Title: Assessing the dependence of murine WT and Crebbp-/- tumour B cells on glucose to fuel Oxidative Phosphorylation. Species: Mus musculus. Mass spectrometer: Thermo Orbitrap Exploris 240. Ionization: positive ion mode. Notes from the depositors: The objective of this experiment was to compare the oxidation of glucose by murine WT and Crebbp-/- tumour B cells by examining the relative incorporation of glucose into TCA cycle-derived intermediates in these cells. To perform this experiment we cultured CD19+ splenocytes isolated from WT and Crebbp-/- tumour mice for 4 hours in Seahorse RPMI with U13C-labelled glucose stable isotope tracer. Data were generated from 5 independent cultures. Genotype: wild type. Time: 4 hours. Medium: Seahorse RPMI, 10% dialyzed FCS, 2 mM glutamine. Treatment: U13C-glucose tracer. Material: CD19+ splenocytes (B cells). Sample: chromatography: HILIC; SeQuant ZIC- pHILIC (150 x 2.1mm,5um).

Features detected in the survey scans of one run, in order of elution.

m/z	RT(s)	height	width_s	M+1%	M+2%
291.082	604	1.8e5	8	-	-
823.763	604	4.2e4	12	-	-
198.120	605	3.0e5	56	-	-
404.026	605	7.8e4	15	-	-
705.797	605	7.4e4	11	-	-
313.064	605	7.4e4	8	-	-
134.045	605	5.2e4	8	-	-
706.226	606	1.5e5	29	-	-
212.052	606	5.0e4	64	-	-
618.324	607	1.2e5	5	-	-
212.139	607	4.0e4	9	-	-
238.038	608	9.4e4	8	-	-
199.128	608	9.1e4	17	-	-
185.112	608	8.1e4	53	-	-
823.930	608	4.0e4	13	-	-
98.071	609	2.7e5	4	-	-
103.087	609	1.8e5	4	-	-
706.370	609	1.0e5	31	-	-
194.085	609	7.8e5	23	-	-
265.112	609	7.7e4	18	-	-
185.092	609	4.4e4	186	-	-
370.186	609	4.2e4	164	-	-
212.088	610	3.2e5	35	-	-
120.066	610	1.4e5	152	-	-
206.152	610	5.5e4	11	-	-
376.849	610	5.3e4	108	-	-
618.074	611	1.7e5	29	-	-
618.199	611	1.4e5	5	-	-
617.823	611	1.3e5	30	-	-
206.117	612	8.5e4	51	35	-
617.697	612	5.4e4	17	-	-
191.111	612	4.0e4	89	-	-
613.160	613	1.7e5	9	22	-
177.958	613	1.5e5	231	-	-
215.094	614	1.3e5	73	-	-
823.763	614	4.5e4	5	-	-
512.811	614	4.5e4	19	-	-
565.955	615	4.5e4	27	-	-
445.996	616	6.8e4	125	-	-
706.083	618	1.2e5	37	-	-
262.897	618	5.6e4	17	-	-
76.076	619	4.8e4	53	-	-
276.196	620	3.8e5	502	-	-
373.903	620	5.7e4	14	-	-
354.857	620	5.2e4	17	-	-
452.834	620	4.6e4	14	-	-
297.907	620	4.6e4	15	-	-
262.888	621	4.7e4	8	-	-
314.179	621	4.5e4	284	-	-
318.893	621	4.0e4	13	-	-
142.939	622	1.1e5	11	-	-
212.110	622	4.1e4	44	-	-
277.199	623	8.4e4	359	-	-
354.027	623	7.1e4	8	-	-
275.925	623	7.0e4	10	-	-
218.975	623	6.9e4	11	-	-
430.852	623	5.1e4	12	-	-
316.952	623	4.1e4	12	-	-
329.005	625	1.0e5	489	-	-
252.111	625	5.5e4	52	-	-
194.085	625	7.5e5	14	-	-
118.086	625	6.7e5	17	-	-
247.094	625	1.6e5	61	-	-
212.137	625	4.8e4	19	-	-
264.159	625	4.0e4	127	-	-
714.810	626	6.5e4	8	-	-
621.820	628	9.0e4	4	-	-
212.099	630	6.3e5	6	-	-
203.150	631	3.0e5	9	-	-
212.088	634	2.9e5	25	-	-
449.049	634	5.6e4	17	-	-
710.937	634	4.1e4	9	-	-
502.003	636	1.1e5	30	-	-
195.968	636	7.2e4	215	-	-
194.085	637	7.3e5	8	-	-
118.086	637	6.7e5	8	-	-
218.984	637	4.1e5	236	-	-
710.221	637	3.8e5	62	-	-
212.090	637	2.2e5	15	-	-
423.183	637	2.0e5	286	-	-
297.917	637	1.2e5	133	-	-
710.651	637	1.1e5	6	-	-
714.476	637	8.2e4	7	-	-
484.976	637	6.9e4	30	-	-
507.019	637	6.8e4	28	-	-
828.925	637	4.9e4	31	-	-
714.643	638	1.8e5	23	-	-
444.032	638	9.8e4	22	-	-
486.281	638	7.4e4	127	28	-
506.958	639	4.9e4	31	-	-
827.923	640	2.3e5	42	160	-
410.032	640	8.5e4	80	-	-
621.069	641	1.2e5	4	-	-
618.325	642	5.0e4	14	-	-
85.076	642	4.2e4	4	-	-
621.444	643	2.6e5	27	-	-
779.428	643	8.6e4	11	-	-
621.945	643	4.7e4	46	-	-
779.702	645	8.4e4	10	-	-
857.470	645	5.3e4	9	-	-
706.370	645	4.6e4	10	-	-
621.570	646	1.7e5	41	-	-
828.591	646	1.5e5	48	-	-
621.695	647	1.3e5	38	-	-
164.128	647	6.1e4	17	-	-
256.890	648	7.9e4	106	-	-
710.794	648	6.4e4	11	-	-
622.071	648	4.1e4	9	-	-
194.085	649	7.4e5	17	-	-
710.078	649	5.6e5	61	-	-
710.508	650	1.5e5	28	-	-
300.892	650	9.4e4	118	-	-
709.935	651	5.7e5	54	7	-
228.196	651	4.0e5	500	-	-
621.194	651	1.9e5	24	-	-
714.977	651	7.2e4	20	-	-
709.792	652	5.3e5	54	-	-
710.364	652	3.1e5	37	-	-
828.090	652	2.8e5	34	77	-
201.973	652	4.7e4	120	-	-
342.202	652	4.3e4	114	-	-
621.820	653	7.7e4	21	-	-
621.319	654	3.0e5	18	-	-
857.571	654	5.4e4	6	-	-
779.884	655	6.3e4	6	-	-
354.036	656	1.3e5	156	-	-
715.061	656	8.3e4	17	-	-
298.187	657	5.8e4	13	-	-
618.199	657	5.5e4	5	-	-
189.160	659	5.5e5	11	14	-
779.428	659	9.0e4	9	-	-
98.071	659	8.5e4	6	-	-
85.076	659	8.5e4	6	-	-
142.948	660	2.1e5	205	-	-
779.793	660	6.1e4	29	-	-
194.085	661	7.5e5	6	-	-
212.089	661	2.7e5	14	-	-
369.250	661	5.5e4	11	-	-
709.648	662	1.8e5	50	-	-
827.755	662	1.1e5	35	-	-
705.940	662	4.5e4	17	-	-
714.727	664	1.8e5	14	-	-
714.560	664	1.4e5	4	87	-
857.471	664	4.0e4	10	-	-
779.611	665	9.9e4	20	-	-
828.758	665	8.5e4	22	-	-
714.810	665	1.6e5	7	-	-
382.201	665	1.1e5	108	-	-
179.128	665	8.1e4	13	-	-
483.992	666	4.1e4	31	-	-
357.250	667	1.4e5	14	27	-
194.085	669	7.3e5	13	-	-
779.519	669	1.2e5	18	-	-
604.088	669	4.8e4	8	-	-
315.159	670	2.3e5	212	-	-
348.019	670	5.4e4	168	-	-
710.795	670	4.3e4	33	-	-
212.052	671	4.7e4	68	-	-
706.226	671	4.6e4	6	-	-
779.336	672	6.0e4	8	-	-
467.978	674	5.4e4	103	-	-
714.977	675	9.8e4	9	-	-
243.158	675	4.6e4	9	-	-
212.138	676	4.7e4	27	-	-
212.103	677	2.2e5	5	-	-
242.158	677	4.6e4	345	-	-
617.949	677	4.6e4	14	-	-
194.085	678	7.5e5	9	-	-
116.071	680	1.3e5	33	-	-
115.087	680	4.7e4	15	-	-
715.061	680	4.6e4	11	-	-
706.083	680	4.4e4	9	-	-
133.097	681	2.0e5	15	-	-
714.476	681	4.2e4	7	-	-
220.925	682	9.8e4	182	-	-
97.991	685	4.6e5	110	-	-
261.121	685	1.2e5	101	-	-
194.085	686	7.2e5	8	-	-
319.899	686	6.5e4	57	-	-
617.823	686	4.1e4	7	-	-
212.088	687	2.8e5	41	-	-
176.924	687	9.6e4	194	-	-
779.793	688	5.8e4	9	-	-
828.925	689	5.4e4	21	-	-
212.090	690	2.2e5	33	-	-
215.094	690	1.2e5	71	-	-
92.071	690	7.9e4	235	-	-
154.044	691	4.9e4	44	-	-
212.109	691	4.4e4	17	-	-
194.085	695	7.2e5	6	-	-
97.991	695	4.9e5	4	-	-
203.007	696	8.5e4	162	-	-
277.917	699	4.4e4	118	-	-
139.018	700	3.3e5	134	-	-
212.088	701	2.8e5	23	-	-
239.932	701	6.9e4	189	-	-
370.001	702	9.6e4	188	-	-
621.820	704	4.2e4	28	-	-
255.098	706	1.1e5	14	-	-
198.906	709	1.0e5	190	-	-
389.046	709	5.3e4	91	-	-
217.950	712	2.2e5	220	-	-
246.181	714	7.2e5	11	12	-
175.133	715	4.2e4	82	-	-
621.695	717	5.6e4	10	-	-
212.089	718	2.4e5	16	-	-
212.138	718	4.7e4	74	-	-
194.085	723	7.6e5	27	-	-
161.107	729	3.9e5	18	-	-
84.081	730	5.3e4	24	-	-
397.686	730	4.1e4	23	-	-
194.085	731	7.3e5	13	-	-
147.113	731	3.5e5	11	-	-
706.083	731	4.7e4	7	-	-
358.201	732	1.5e5	13	-	-
130.086	733	7.6e4	16	-	-
212.090	734	2.1e5	10	-	-
193.095	734	1.0e5	68	-	-
212.107	735	4.7e4	15	-	-
621.068	736	5.2e4	10	-	-
95.061	737	7.0e5	20	-	-
102.091	737	5.0e4	43	-	-
212.053	738	4.0e4	14	-	-
828.591	739	5.5e4	22	-	-
251.054	739	5.4e4	9	-	-
502.728	739	4.6e4	20	-	-
335.158	740	5.0e4	76	-	-
161.107	745	3.5e5	9	-	-
212.099	746	6.0e5	4	-	-
123.040	749	1.1e5	232	-	-
256.166	749	4.4e4	34	-	-
175.132	749	4.3e4	22	-	-
212.105	752	1.2e5	4	-	-
238.643	752	7.4e4	31	-	-
295.078	752	4.0e4	10	-	-
391.983	753	6.2e4	151	-	-
176.125	753	5.4e4	7	-	-
215.094	754	1.5e5	80	-	-
157.108	754	6.2e4	11	-	-
219.083	754	5.0e4	11	-	-
212.088	755	3.1e5	20	-	-
127.098	755	9.9e4	12	-	-
621.194	755	7.6e4	20	-	-
175.112	755	6.8e4	16	-	-
174.087	755	5.9e4	10	-	-
114.055	755	4.5e4	280	-	-
114.066	755	4.1e4	22	-	-
130.098	756	1.7e5	15	-	-
621.570	756	6.9e4	19	-	-
252.163	756	4.9e4	8	-	-
176.116	757	4.2e5	14	8	-
197.101	757	1.9e5	11	-	-
158.092	757	1.2e5	15	-	-
254.092	757	7.8e4	11	-	-
597.295	757	6.9e4	13	-	-
161.107	757	3.5e5	82	-	-
195.088	757	8.1e4	193	-	-
828.758	759	5.0e4	5	-	-
709.648	760	8.8e4	13	-	-
95.061	763	7.4e5	163	-	-
212.108	764	5.8e4	32	-	-
97.991	765	5.8e5	69	-	-
175.133	767	4.2e4	19	-	-
97.991	768	5.5e5	7	-	-
139.018	769	3.7e5	79	-	-
275.091	769	4.2e4	129	-	-
194.085	770	7.1e5	6	-	-
212.089	770	2.4e5	12	-	-
175.123	772	1.8e5	150	-	-
212.099	773	6.2e5	5	-	-
250.042	773	5.2e4	171	-	-
212.089	775	2.4e5	21	-	-
213.101	776	1.0e5	7	-	-
621.319	776	7.4e4	10	-	-
274.941	777	5.1e4	39	-	-
175.133	778	4.1e4	6	-	-
421.174	789	6.7e4	134	-	-
194.085	790	7.4e5	13	-	-
212.089	790	2.6e5	16	-	-
353.207	791	9.3e4	501	-	-
621.569	791	4.3e4	10	-	-
194.085	794	7.3e5	5	-	-
212.052	794	4.6e4	35	-	-
194.085	799	7.2e5	5	-	-
340.914	801	4.3e4	60	-	-
97.991	802	6.3e5	35	-	-
194.085	803	7.8e5	18	-	-
101.079	803	3.2e5	501	-	-
291.069	804	2.0e5	198	-	-
406.202	805	8.7e4	152	-	-
212.137	807	4.9e4	18	-	-
313.934	808	5.2e4	110	-	-
100.077	810	7.5e4	4	-	-
212.088	813	3.0e5	38	-	-
827.756	813	4.0e4	8	-	-
304.937	814	8.5e4	129	-	-
251.054	814	5.4e4	68	-	-
709.649	814	4.0e4	10	-	-
212.137	816	4.4e4	46	-	-
375.938	816	4.3e4	120	-	-
453.903	817	4.9e4	92	-	-
828.424	817	4.8e4	13	-	-
621.319	824	6.4e4	8	-	-
828.591	824	6.0e4	15	-	-
212.053	824	4.2e4	31	-	-
212.089	825	2.4e5	31	-	-
212.106	826	7.6e4	9	-	-
274.994	827	7.7e4	106	-	-
212.110	828	4.5e4	22	-	-
709.649	829	4.3e4	18	-	-
252.049	830	5.2e4	69	-	-
103.087	833	1.2e5	4	-	-
85.076	833	7.6e4	8	-	-
212.139	833	4.1e4	12	-	-
130.933	834	6.2e4	131	-	-
212.102	835	2.8e5	136	-	-
171.959	837	9.6e4	176	-	-
144.066	837	4.6e4	92	-	-
139.018	838	3.8e5	60	5	-
233.968	839	7.4e4	110	-	-
256.984	839	5.6e4	76	-	-
545.999	839	4.0e4	43	-	-
97.991	841	5.9e5	25	-	-
212.089	841	2.5e5	35	-	-
128.082	842	1.0e5	257	-	-
292.142	842	8.6e4	172	-	-
257.968	842	4.4e4	90	-	-
212.107	843	5.3e4	32	-	-
161.107	844	2.9e5	178	-	-
212.103	845	1.8e5	11	-	-
335.158	845	5.7e4	138	-	-
346.982	846	6.2e4	65	-	-
194.085	847	7.8e5	9	-	-
193.095	847	1.2e5	126	-	-
828.424	848	8.3e4	12	-	-
250.994	848	4.6e4	97	-	-
198.001	849	9.2e4	117	-	-
311.945	849	4.7e4	68	-	-
351.938	851	9.0e4	104	-	-
212.052	851	4.6e4	43	-	-
194.102	851	4.4e4	42	-	-
375.926	851	3.9e4	97	-	-
445.165	852	4.0e5	128	-	-
197.017	852	8.3e4	102	-	-
454.870	853	4.3e4	108	-	-
209.069	853	4.3e4	36	-	-
405.200	854	3.7e5	255	-	-
407.192	854	4.3e4	26	-	-
174.001	857	4.4e4	83	-	-
212.089	857	2.7e5	32	-	-
137.984	857	1.0e5	203	-	-
502.728	857	6.3e4	53	46	-
297.960	857	6.1e4	83	-	-
97.991	858	5.9e5	12	-	-
215.094	858	1.2e5	34	-	-
143.040	858	4.9e4	95	-	-
290.035	860	1.7e5	201	-	-
301.147	861	6.0e4	13	-	-
512.235	861	4.5e4	32	-	-
139.018	863	3.7e5	18	-	-
406.691	863	1.8e5	67	-	-
155.990	863	4.1e4	63	-	-
446.169	864	6.9e4	120	-	-
461.139	865	4.8e4	89	-	-
162.929	866	2.2e5	101	-	-
119.070	866	6.0e4	254	-	-
370.186	866	4.0e4	38	-	-
250.051	867	5.9e5	130	-	-
273.960	867	9.4e4	98	-	-
511.733	867	8.8e4	19	-	-
212.107	867	5.3e4	32	-	-
170.925	867	4.2e4	71	-	-
406.189	868	4.7e5	109	-	-
119.040	869	7.1e4	67	-	-
447.161	869	4.3e4	123	-	-
280.984	869	4.1e4	77	-	-
219.971	870	6.6e4	84	-	-
100.039	870	4.4e4	60	-	-
174.947	870	4.2e4	80	-	-
97.991	871	5.6e5	33	-	-
656.253	871	4.1e4	64	-	-
397.184	872	1.7e5	109	46	-
290.123	872	1.1e5	132	-	-
600.284	872	1.0e5	100	-	-
827.922	872	5.3e4	17	-	-
212.089	873	2.5e5	47	-	-
125.071	873	4.6e4	100	-	-
274.944	874	5.4e4	40	-	-
96.957	875	2.2e5	180	-	-
263.910	875	5.7e4	102	-	-
252.049	875	4.3e4	22	-	-
219.983	876	4.1e4	43	-	-
194.085	877	7.2e5	16	-	-
374.904	877	9.3e4	69	-	-
162.929	878	3.1e5	13	-	-
828.257	878	7.1e4	5	-	-
395.999	878	7.1e4	24	-	-
302.869	878	6.3e4	22	-	-
236.897	879	1.1e5	43	-	-
303.903	880	4.0e4	18	-	-
